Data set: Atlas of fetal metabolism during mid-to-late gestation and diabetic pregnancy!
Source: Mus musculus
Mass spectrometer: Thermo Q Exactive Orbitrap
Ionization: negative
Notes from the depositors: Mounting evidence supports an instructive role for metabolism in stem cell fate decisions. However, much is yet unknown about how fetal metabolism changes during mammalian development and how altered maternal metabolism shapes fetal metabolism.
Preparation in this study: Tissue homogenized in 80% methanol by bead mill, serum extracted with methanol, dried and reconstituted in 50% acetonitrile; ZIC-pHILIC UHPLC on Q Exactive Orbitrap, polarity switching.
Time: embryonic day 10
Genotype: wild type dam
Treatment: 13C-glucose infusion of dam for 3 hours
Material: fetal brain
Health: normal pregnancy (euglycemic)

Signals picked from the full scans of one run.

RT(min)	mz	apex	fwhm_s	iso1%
9.13	133.0220	7.2e4	19	-
9.13	133.9985	6.6e4	22	-
9.13	134.0104	6.1e4	16	-
9.13	448.0605	5.5e4	16	-
9.13	641.0034	5.1e4	19	-
9.13	134.0570	4.6e4	19	-
9.13	72.9914	4.3e4	32	-
9.13	135.0023	4.1e4	19	-
9.13	133.9747	3.4e4	19	-
9.13	934.9322	3.4e4	13	-
9.13	902.7610	3.2e4	16	-
9.13	495.8638	3.1e4	16	-
9.13	187.0958	3.0e4	168	-
9.13	145.0601	3.0e4	61	-
9.13	258.0371	2.7e4	32	-
9.13	185.1532	2.4e4	306	-
9.19	133.0288	2.8e5	22	-
9.19	133.0178	2.4e5	19	-
9.19	608.8336	2.0e5	29	-
9.19	275.0205	1.8e5	16	-
9.19	133.0504	1.7e5	606	-
9.19	96.9812	1.3e5	35	-
9.19	133.0049	1.2e5	16	-
9.19	133.0338	9.0e4	22	-
9.19	133.0197	9.0e4	22	-
9.19	238.9757	7.8e4	16	-
9.19	804.7845	6.5e4	23	-
9.19	264.0345	6.0e4	19	-
9.19	133.0006	5.5e4	22	-
9.19	454.9739	5.3e4	26	-
9.19	118.0119	5.0e4	16	-
9.19	133.0239	4.7e4	16	-
9.19	192.0496	4.7e4	16	-
9.19	836.9563	4.7e4	16	-
9.19	360.0074	4.2e4	19	-
9.19	362.0113	4.0e4	19	-
9.19	72.0155	3.5e4	13	-
9.19	249.1482	3.0e4	159	-
9.19	374.9453	3.0e4	13	-
9.19	220.1454	2.6e4	221	-
9.19	232.9009	2.0e4	32	-
9.19	330.8684	1.9e4	26	-
9.24	269.9764	2.5e5	16	-
9.24	189.0500	1.8e5	19	-
9.24	132.9706	1.2e5	22	-
9.24	200.9847	1.2e5	19	-
9.24	367.9525	8.6e4	16	-
9.24	262.0313	8.1e4	26	-
9.24	601.9846	7.5e4	32	-
9.24	432.8540	6.4e4	38	-
9.24	502.9487	5.0e4	16	-
9.24	632.7781	4.9e4	26	-
9.24	624.7978	4.7e4	29	-
9.24	250.9706	3.4e4	16	-
9.24	276.9691	3.0e4	23	-
9.24	306.0207	2.7e4	13	-
9.24	86.0231	2.1e4	188	-
9.30	289.0316	2.5e5	23	-
9.30	334.8778	2.0e5	42	-
9.30	480.9793	2.0e5	23	24
9.30	338.9868	1.5e5	13	-
9.30	303.0107	1.2e5	16	23
9.30	387.0080	1.2e5	19	-
9.30	290.0350	8.9e4	19	-
9.30	504.0086	8.1e4	35	-
9.30	341.9969	6.1e4	10	-
9.30	534.8014	5.7e4	29	-
9.30	291.0382	5.6e4	13	-
9.30	292.0416	5.0e4	16	-
9.30	198.0028	4.4e4	19	-
9.30	207.0010	4.1e4	22	-
9.30	146.0077	4.0e4	16	-
9.30	428.8544	3.6e4	29	-
9.30	484.9843	3.4e4	16	-
9.30	417.0183	3.3e4	29	-
9.30	293.0449	3.3e4	13	-
9.30	321.0484	2.5e4	13	-
9.30	156.1012	2.5e4	572	-
9.30	414.8842	2.5e4	26	-
9.30	414.0954	2.4e4	26	-
9.30	330.8776	2.2e4	38	-
9.30	826.7645	2.2e4	16	-
9.30	269.2110	1.8e4	530	-
9.35	402.9663	2.3e5	19	-
9.35	349.0200	1.7e5	16	28
9.35	319.0418	8.2e4	36	27
9.35	412.8676	6.1e4	38	-
9.35	182.9357	5.9e4	105	-
9.35	532.8394	5.6e4	23	-
9.35	312.9758	5.3e4	16	-
9.35	288.9271	4.2e4	13	-
9.35	410.9522	3.8e4	13	-
9.35	352.8885	3.6e4	62	-
9.35	236.9011	3.5e4	75	-
9.35	348.0238	3.0e4	13	-
9.35	728.7898	2.8e4	26	-
9.35	91.0295	1.8e4	131	-
9.40	422.0240	2.1e5	16	-
9.40	380.0207	1.7e5	19	-
9.40	289.1140	1.7e5	19	20
9.40	411.9935	1.5e5	19	-
9.40	190.9499	1.3e5	19	-
9.40	535.0341	8.1e4	19	-
9.40	242.0326	5.7e4	22	-
9.40	258.9764	5.4e4	16	-
9.40	135.0699	5.4e4	36	-
9.40	500.9429	4.9e4	13	-
9.40	630.8152	4.8e4	23	-
9.40	434.8618	4.0e4	19	-
9.40	228.9951	3.9e4	36	-
9.40	524.8878	3.8e4	13	-
9.40	387.0904	3.7e4	13	-
9.40	356.9530	3.2e4	13	-
9.40	426.0623	3.1e4	13	-
9.40	454.8355	3.0e4	16	-
9.40	513.0100	2.5e4	19	-
9.40	184.9320	1.9e4	129	-
9.40	228.2035	1.4e4	42	-
9.46	152.9845	2.8e5	22	-
9.46	570.0613	1.9e5	19	-
9.46	293.9677	1.7e5	22	-
9.46	183.9999	1.6e5	19	-
9.46	282.0189	1.6e5	19	47
9.46	365.9882	1.2e5	19	-
9.46	181.0126	1.1e5	19	-
9.46	137.0322	8.8e4	39	-
9.46	135.0335	7.7e4	36	-
9.46	207.0233	7.5e4	26	-
9.46	326.9718	6.9e4	19	-
9.46	361.0065	6.5e4	16	-
9.46	426.9115	6.2e4	19	-
9.46	663.0209	6.1e4	13	-
9.46	283.0221	5.3e4	19	-
9.46	207.0474	5.1e4	26	-
9.46	135.0324	4.9e4	32	-
9.46	424.9486	4.7e4	13	-
9.46	281.9772	4.5e4	16	-
9.46	283.5236	3.9e4	16	-
9.46	522.9247	3.7e4	13	-
9.46	285.0291	3.3e4	13	-
9.46	466.9970	3.2e4	13	-
9.46	135.0057	2.7e4	19	-
9.46	368.9979	2.4e4	13	-
9.46	232.8918	1.7e4	122	-
9.51	139.0131	1.6e5	23	-
9.51	391.0247	8.3e4	19	-
9.51	135.0110	7.3e4	45	-
9.51	304.9806	6.8e4	42	-
9.51	182.9954	5.9e4	26	-
9.51	328.9354	5.3e4	32	-
9.51	280.9802	3.9e4	20	-
9.51	79.9553	3.6e4	23	-
9.51	126.0014	3.2e4	13	-
9.51	425.0780	2.9e4	16	-
9.51	112.9975	1.8e4	288	-
9.56	183.0029	1.7e5	23	-
9.56	701.9390	1.1e5	23	17
9.56	241.0104	9.1e4	20	-
9.56	821.8881	5.4e4	29	-
9.56	536.0662	5.3e4	16	-
9.56	134.9871	4.7e4	32	-
9.56	135.0489	3.0e4	36	-
9.56	206.9353	2.8e4	26	-
9.56	919.8645	2.6e4	20	-
9.56	522.0372	2.6e4	26	-
9.56	176.0183	2.5e4	16	-
9.56	114.0180	1.7e4	296	-
9.61	252.4893	1.9e5	19	-
9.61	723.9097	1.5e5	29	33
9.61	372.0336	9.0e4	13	-
9.61	500.9695	7.6e4	23	-
9.61	346.9460	7.4e4	39	-
9.61	545.9652	6.4e4	23	34
9.61	201.9798	4.0e4	20	-
9.61	460.0249	3.3e4	19	-
9.61	407.0069	3.2e4	16	-
9.61	182.9322	3.1e4	29	-
9.61	232.9781	3.0e4	71	-
9.61	159.0646	2.9e4	530	-
9.61	197.0187	2.3e4	16	-
9.61	408.0098	2.3e4	13	-
9.61	164.9846	2.2e4	13	-
9.61	114.9563	1.4e4	504	-
9.67	511.0021	2.2e5	23	19
9.67	625.9324	2.1e5	26	36
9.67	273.0117	1.6e5	19	-
9.67	516.9700	1.4e5	16	51
9.67	264.4726	1.4e5	23	-
9.67	177.0413	1.3e5	19	-
9.67	530.9645	9.3e4	23	43
9.67	284.9768	8.9e4	19	-
9.67	565.9581	7.5e4	20	53
9.67	506.0245	7.3e4	23	-
9.67	570.9603	6.9e4	23	30
9.67	543.9320	6.7e4	26	-
9.67	135.0237	5.7e4	23	-
9.67	264.9792	5.6e4	23	-
9.67	532.9724	5.1e4	23	-
9.67	274.0149	5.1e4	16	-
9.67	178.9016	4.8e4	53	-
9.67	576.9467	4.8e4	20	47
9.67	370.9879	4.6e4	19	-
9.67	230.9953	4.0e4	20	-
9.67	641.9085	3.7e4	29	-
9.67	505.9542	3.7e4	20	-
9.67	265.9829	3.6e4	20	-
9.67	178.0446	3.6e4	16	-
9.67	559.9043	3.6e4	26	-
9.67	429.0298	3.4e4	23	-
9.67	252.9912	2.6e4	16	-
9.67	275.0184	2.6e4	13	-
9.67	614.9462	2.5e4	16	-
9.67	346.0541	2.4e4	29	-
9.67	528.4562	2.2e4	16	-
9.67	126.4973	2.2e4	16	-
9.67	626.4364	2.1e4	20	-
9.67	390.9528	2.0e4	23	-
9.73	356.9976	2.2e5	20	25
9.73	262.0313	1.6e5	20	29
9.73	265.0413	9.6e4	20	-
9.73	198.9867	8.5e4	23	-
9.73	276.9793	7.0e4	23	-
9.73	467.0419	6.2e4	16	-
9.73	308.9767	5.7e4	20	-
9.73	360.0076	4.3e4	16	-
9.73	549.9352	3.9e4	33	-
9.73	317.0973	3.8e4	13	-
9.73	505.8615	3.2e4	23	-
9.73	313.0333	2.8e4	69	-
9.73	364.9562	2.3e4	33	-
9.73	363.0179	2.1e4	20	-
9.73	739.8863	2.1e4	26	-
9.73	587.9381	2.0e4	20	-
9.73	85.0027	1.5e4	175	-
9.78	393.0058	1.4e5	20	24
9.78	742.0649	1.0e5	20	29
9.78	373.0982	5.3e4	16	-
9.78	225.0137	4.0e4	23	-
9.78	339.0345	3.8e4	36	-
9.78	309.5049	2.9e4	20	-
9.78	674.9230	2.8e4	23	-
9.78	396.0151	2.6e4	13	-
9.78	312.4624	2.6e4	26	-
9.78	725.9097	2.6e4	23	-
9.78	645.9183	2.1e4	16	-
9.78	154.9968	2.0e4	20	-
9.78	843.8715	1.7e4	26	-
9.78	272.9226	1.6e4	33	-
9.83	254.9119	2.2e5	59	-
9.83	274.1397	1.7e5	16	-
9.83	187.9940	6.8e4	27	-
9.83	302.1456	6.5e4	16	-
9.83	647.9128	5.6e4	33	37
9.83	349.0526	5.1e4	26	-
9.83	282.9612	5.1e4	24	-
9.83	745.8912	4.1e4	29	-
9.83	235.0445	3.8e4	20	-
9.83	136.0135	2.8e4	13	-
9.83	314.8784	2.2e4	27	-
9.83	155.0081	2.0e4	20	-
9.83	262.9616	1.7e4	17	-
9.89	316.0326	6.1e4	20	-
9.89	149.0074	5.3e4	27	-
9.89	215.0547	2.4e4	27	-
9.89	407.0510	2.4e4	20	-
9.89	372.1163	1.9e4	13	-
9.89	96.9813	1.5e4	24	-
9.89	261.1483	1.4e4	494	-
9.94	151.0362	1.9e5	17	17
9.94	489.0737	1.1e5	14	-
9.94	511.1023	8.8e4	17	-
9.94	461.0249	7.4e4	17	-
9.94	154.9733	7.2e4	17	-
9.94	130.0311	6.8e4	17	-
9.94	459.0635	5.5e4	14	-
9.94	325.0635	5.1e4	17	-
9.94	423.0402	5.1e4	14	-
9.94	443.0143	4.6e4	17	-
9.94	521.0169	4.0e4	14	-
9.94	260.1236	2.7e4	14	-
9.94	428.0138	1.7e4	17	-
9.94	532.8396	1.6e4	17	-
10.00	174.9452	1.4e5	82	-
10.00	402.0089	1.3e5	27	-
10.00	168.9795	1.1e5	17	-
10.00	326.9792	8.8e4	17	-
10.00	182.0080	6.7e4	21	-
10.00	288.0824	6.1e4	23	-
10.00	336.8858	5.1e4	20	-
10.00	238.9090	3.6e4	27	-
10.00	434.8620	3.0e4	17	-
10.00	495.1081	2.8e4	20	-
10.00	220.8983	2.7e4	20	-
10.00	607.1712	2.6e4	14	-
10.00	232.9010	1.7e4	17	-
10.00	252.9229	1.6e4	14	-
10.00	216.9143	1.4e4	20	-
10.06	338.0647	1.5e5	17	-
10.06	195.0064	5.4e4	17	-
10.06	505.0745	5.1e4	17	-
10.06	211.9950	4.6e4	21	-
10.06	330.0215	4.4e4	24	-
10.06	276.8937	1.2e4	14	-
10.06	154.0129	1.1e4	20	-
10.06	308.0709	1.0e4	20	-
10.12	200.9847	2.0e5	21	-
10.12	118.9969	7.9e4	37	-
10.12	569.5487	4.4e4	20	61
10.12	618.5371	3.3e4	20	47
10.12	851.0563	1.9e4	17	-
10.12	278.2476	1.3e4	27	-
10.12	217.0703	1.3e4	14	-
10.12	142.0856	1.2e4	148	-
10.17	731.1001	2.1e5	24	27
10.17	236.0220	2.0e5	17	8
10.17	306.0655	1.7e5	17	28
10.17	289.0665	1.1e5	17	-
10.17	667.0612	1.1e5	17	54
10.17	807.0949	7.7e4	20	32
10.17	829.0759	7.7e4	24	29
10.17	182.9548	6.6e4	105	-
10.17	313.0025	4.9e4	31	-
10.17	655.1065	4.1e4	20	-
10.17	753.0819	3.6e4	20	-
10.17	649.0937	3.5e4	17	-
10.17	822.2288	3.4e4	20	-
10.17	333.0267	2.9e4	17	-
10.17	78.7922	2.7e4	17	-
10.17	769.0962	2.5e4	17	-
10.17	747.0674	2.4e4	17	-
10.17	720.1069	2.3e4	20	-
10.17	152.5330	2.2e4	20	-
10.17	152.7866	2.1e4	13	-
10.17	780.0855	2.0e4	17	-
10.17	920.2042	1.6e4	20	-
10.17	72.9915	1.6e4	135	-
10.17	139.0383	1.5e4	13	-
10.17	100.0208	1.5e4	507	-
10.17	96.9927	1.3e4	24	-
10.17	87.0183	1.3e4	41	-
10.17	253.0850	1.1e4	41	-
10.17	221.1807	1.1e4	41	-
10.17	312.0064	1.1e4	24	-
10.17	155.1061	8.9e3	20	-
10.23	254.9803	8.1e4	20	-
10.23	156.0033	6.9e4	20	-
10.23	320.0605	5.5e4	17	-
10.23	182.9458	3.1e4	51	-
10.23	112.0135	2.9e4	20	-
10.23	182.9760	1.9e4	79	-
10.23	88.9954	1.8e4	20	-
10.23	181.0240	1.7e4	37	-
10.23	318.0924	1.6e4	14	-
10.23	100.9864	1.6e4	17	-
10.23	198.0140	1.5e4	17	-
10.23	905.0714	1.5e4	14	-
10.23	304.0594	1.4e4	13	-
10.23	184.9679	1.4e4	64	-
10.23	127.0383	1.3e4	37	-
10.23	330.9982	1.3e4	135	-
10.23	99.0183	1.2e4	62	-
10.23	179.0182	1.2e4	17	-
10.23	233.1016	1.1e4	34	-
10.29	535.0814	2.8e5	24	43
10.29	588.0718	2.3e5	20	26
10.29	210.9707	1.7e5	20	-
10.29	353.0027	1.2e5	20	-
10.29	744.0804	1.1e5	20	31
10.29	371.5364	7.6e4	17	30
10.29	714.2408	6.2e4	20	36
10.29	228.9197	5.9e4	20	-
10.29	307.1497	5.5e4	37	-
10.29	356.3855	5.0e4	20	47
10.29	293.5326	4.7e4	20	-
10.29	208.9452	4.3e4	17	-
10.29	209.9744	3.7e4	17	-
10.29	275.0869	3.7e4	20	-
10.29	175.9970	3.5e4	17	-
10.29	110.9683	3.2e4	13	-
10.29	262.9520	3.0e4	13	-
10.29	554.1197	2.9e4	13	-
10.29	812.2161	2.8e4	17	-
10.29	270.9377	2.4e4	13	-
10.34	186.9633	2.6e5	20	-
10.34	201.1341	1.5e5	24	9
10.34	204.9973	1.3e5	20	-
10.34	610.1098	1.2e5	20	-
10.34	288.9483	6.5e4	17	-
10.34	304.5515	4.0e4	17	-
10.34	465.9796	3.5e4	23	-
10.34	298.0446	2.7e4	30	-
10.34	198.0029	2.3e4	27	-
10.34	267.0374	2.0e4	13	-
10.34	287.9519	1.8e4	17	-
10.34	226.9525	1.1e4	48	-
10.34	231.0045	9.8e3	41	-
10.40	261.0715	1.5e5	17	-
10.40	256.9691	2.9e4	13	-
10.40	300.0379	2.6e4	13	-
10.40	201.0389	2.3e4	24	-
